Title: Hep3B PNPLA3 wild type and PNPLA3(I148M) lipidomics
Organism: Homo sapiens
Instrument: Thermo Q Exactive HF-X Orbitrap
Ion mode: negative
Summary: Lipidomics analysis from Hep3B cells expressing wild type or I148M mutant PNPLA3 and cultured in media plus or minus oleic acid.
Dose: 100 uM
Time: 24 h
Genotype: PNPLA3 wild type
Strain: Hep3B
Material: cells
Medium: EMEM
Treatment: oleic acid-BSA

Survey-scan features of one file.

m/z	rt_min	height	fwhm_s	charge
1526.0208	10.39	3.7e5	6	1
892.4655	10.39	2.7e5	9	-
816.6550	10.39	1.7e5	15	-
425.3999	10.39	1.5e5	30	-
1537.0465	10.40	3.9e5	9	1
411.3842	10.40	1.2e5	17	-
701.5839	10.42	3.1e5	22	1
397.3685	10.42	1.6e5	33	-
839.6172	10.42	1.5e5	11	-
728.6027	10.42	1.4e5	17	-
483.4416	10.42	1.3e5	14	-
474.2860	10.42	1.0e5	9	-
815.6514	10.43	2.4e5	14	-
727.6449	10.43	2.4e5	18	-
571.4690	10.43	2.1e5	7	-
951.5212	10.43	1.9e5	4	-
544.4499	10.43	1.4e5	9	-
1559.0322	10.43	1.2e5	8	-
681.6150	10.43	1.2e5	17	-
722.5878	10.43	1.0e5	13	-
293.1758	10.45	3.8e5	65	-
1459.1512	10.45	3.6e5	11	-
720.5901	10.45	3.2e5	13	-
508.4730	10.45	3.1e5	6	-
894.5430	10.45	9.0e4	7	-
1094.6838	10.46	2.7e5	11	1
760.5584	10.46	2.1e5	9	-
904.4955	10.46	1.9e5	13	-
699.6162	10.46	1.8e5	9	-
714.5006	10.46	1.2e5	5	-
847.5346	10.48	3.9e5	7	-
212.9104	10.48	1.8e5	4	-
236.1051	10.48	1.1e5	14	-
859.5870	10.49	3.6e5	11	1
1458.1495	10.49	3.3e5	10	-
839.5635	10.49	3.0e5	17	-
727.5999	10.49	2.6e5	13	-
823.6238	10.49	2.3e5	9	1
909.5503	10.51	3.8e5	8	1
383.3529	10.51	3.6e5	9	1
226.9780	10.51	3.2e5	11	-
1460.1551	10.51	2.2e5	9	-
795.5873	10.51	2.2e5	9	1
977.4953	10.51	1.4e5	7	-
271.0160	10.51	1.3e5	5	-
812.5852	10.51	1.1e5	14	-
228.9054	10.51	1.1e5	5	-
736.5853	10.51	8.9e4	25	-
903.4920	10.52	3.8e5	11	-
773.4025	10.52	2.1e5	5	-
299.9190	10.54	3.1e5	9	-
1570.0554	10.54	2.5e5	7	1
873.4578	10.54	2.4e5	4	-
743.5939	10.54	2.0e5	19	-
222.8777	10.54	1.5e5	8	-
1474.1476	10.54	1.4e5	4	1
220.8771	10.54	1.0e5	8	-
773.9514	10.55	2.5e5	5	-
971.4780	10.55	1.6e5	10	-
1545.0870	10.55	1.5e5	5	-
214.4868	10.56	3.6e5	19	-
773.9105	10.56	2.6e5	9	-
779.8813	10.56	1.7e5	6	-
302.8293	10.56	1.6e5	22	-
779.8386	10.58	3.9e5	11	-
767.3056	10.58	3.6e5	10	-
794.5560	10.58	1.2e5	11	-
897.5504	10.59	3.5e5	6	1
861.5448	10.59	2.0e5	11	-
1515.0879	10.59	1.1e5	10	-
737.5371	10.61	2.1e5	13	1
747.9597	10.61	2.0e5	8	-
753.5551	10.62	3.5e5	4	-
742.6337	10.62	2.4e5	12	-
688.4944	10.62	2.2e5	9	-
782.4971	10.62	1.3e5	4	-
1518.1197	10.64	3.5e5	7	1
748.4890	10.64	2.6e5	5	-
754.5766	10.64	1.7e5	4	-
800.6128	10.64	1.4e5	11	-
1586.1069	10.64	1.1e5	5	-
747.9255	10.65	2.9e5	11	1
831.5279	10.65	1.8e5	6	-
764.5556	10.65	1.2e5	10	-
650.4882	10.67	2.6e5	10	-
732.6256	10.67	1.6e5	5	-
236.1050	10.68	8.0e4	8	-
534.4889	10.70	2.9e5	10	1
1554.1288	10.70	1.9e5	10	1
570.4657	10.70	1.3e5	6	-
945.5105	10.70	1.3e5	9	-
951.5273	10.70	1.2e5	8	-
1025.2536	10.70	1.2e5	5	-
214.1345	10.70	9.5e4	8	-
297.1621	10.71	1.2e5	13	-
1027.2520	10.71	8.8e4	8	-
1622.1167	10.71	8.4e4	3	-
481.3321	10.73	2.6e5	18	1
820.5706	10.73	1.3e5	12	-
795.5878	10.73	1.1e5	9	-
244.9852	10.73	7.8e4	9	-
294.1793	10.73	6.4e4	4	-
1553.1256	10.74	2.6e5	7	-
843.5938	10.74	1.6e5	5	-
597.4848	10.74	1.4e5	7	-
666.5319	10.74	1.2e5	6	-
986.5355	10.74	8.7e4	3	-
832.6509	10.74	8.4e4	4	-
210.8833	10.74	7.0e4	7	-
815.6501	10.76	3.4e5	6	1
473.2825	10.76	3.3e5	14	1
212.8812	10.76	5.8e4	4	-
850.1102	10.76	5.8e4	5	-
849.5654	10.77	3.4e5	5	-
1453.0955	10.77	2.5e5	9	1
264.9343	10.77	2.2e5	7	-
720.5902	10.77	2.1e5	12	-
823.5488	10.77	1.8e5	9	-
483.4418	10.77	1.7e5	10	-
727.6006	10.77	1.6e5	8	-
686.4803	10.77	1.5e5	20	-
411.3841	10.77	1.5e5	27	-
242.1759	10.77	1.5e5	10	-
315.2537	10.77	1.3e5	12	-
977.7666	10.77	1.2e5	5	-
1657.1290	10.77	7.2e4	4	-
469.4263	10.77	6.2e4	5	-
501.2679	10.79	1.6e5	4	-
721.5855	10.79	1.6e5	9	-
467.4467	10.79	1.5e5	8	-
914.5765	10.79	1.4e5	8	1
256.9548	10.79	9.3e4	6	-
285.2071	10.79	7.8e4	9	-
204.0409	10.79	7.6e4	4	-
243.1598	10.79	6.6e4	4	-
1486.2063	10.79	6.6e4	5	-
819.5203	10.80	3.6e5	12	-
562.2290	10.80	3.5e5	7	-
475.3599	10.80	3.3e5	6	-
747.5222	10.80	3.1e5	6	1
781.6314	10.80	3.0e5	10	-
722.6170	10.80	2.9e5	8	1
806.5364	10.80	2.8e5	7	1
433.3296	10.80	2.3e5	4	-
1556.0874	10.80	2.2e5	6	1
795.5182	10.80	2.0e5	5	-
485.2728	10.80	1.9e5	5	1
242.9432	10.80	1.6e5	13	-
425.4000	10.80	1.6e5	12	-
553.3374	10.80	1.5e5	5	-
249.9778	10.80	1.4e5	16	-
736.5848	10.80	1.2e5	9	-
761.6050	10.80	1.1e5	8	-
868.5721	10.80	1.0e5	5	-
285.9083	10.80	9.1e4	6	-
383.3528	10.80	6.4e4	4	-
557.2284	10.82	3.9e5	7	1
473.3442	10.82	3.7e5	6	-
732.4966	10.82	3.2e5	5	-
511.3262	10.82	2.4e5	4	-
700.4925	10.82	2.0e5	9	1
479.3515	10.82	2.0e5	8	-
745.5047	10.82	1.5e5	7	-
297.1530	10.82	1.4e5	6	-
206.9722	10.82	1.3e5	10	-
517.2623	10.82	1.2e5	3	-
873.5536	10.82	9.4e4	10	-
230.9556	10.82	8.0e4	5	-
484.4454	10.82	7.6e4	8	-
530.3539	10.82	7.5e4	4	-
531.3501	10.83	3.7e5	5	-
659.4658	10.83	3.6e5	9	1
886.5535	10.83	3.6e5	5	-
311.1685	10.83	3.3e5	8	1
455.4107	10.83	2.1e5	12	-
821.5307	10.83	1.4e5	3	-
329.2333	10.83	1.2e5	7	-
803.5612	10.83	1.1e5	6	-
756.5583	10.83	6.7e4	5	-
719.5865	10.84	3.9e5	10	-
325.1840	10.84	2.2e5	10	-
768.6851	10.84	1.8e5	4	-
339.1996	10.84	1.3e5	8	-
265.1481	10.84	1.2e5	5	-
850.6323	10.84	1.1e5	4	-
709.4816	10.84	8.7e4	4	-
267.0099	10.84	8.7e4	8	-
579.3133	10.84	8.4e4	6	-
1456.0575	10.86	3.4e5	8	1
1462.0710	10.86	2.8e5	4	1
734.5357	10.86	2.7e5	4	-
830.5989	10.86	2.5e5	3	-
735.5813	10.86	2.1e5	10	-
439.4157	10.86	2.1e5	9	-
822.5299	10.86	1.8e5	14	-
756.4065	10.86	1.7e5	9	-
453.4312	10.86	1.7e5	10	-
1447.1227	10.86	1.7e5	4	1
1569.0719	10.86	1.5e5	4	-
1465.0739	10.86	1.5e5	8	1
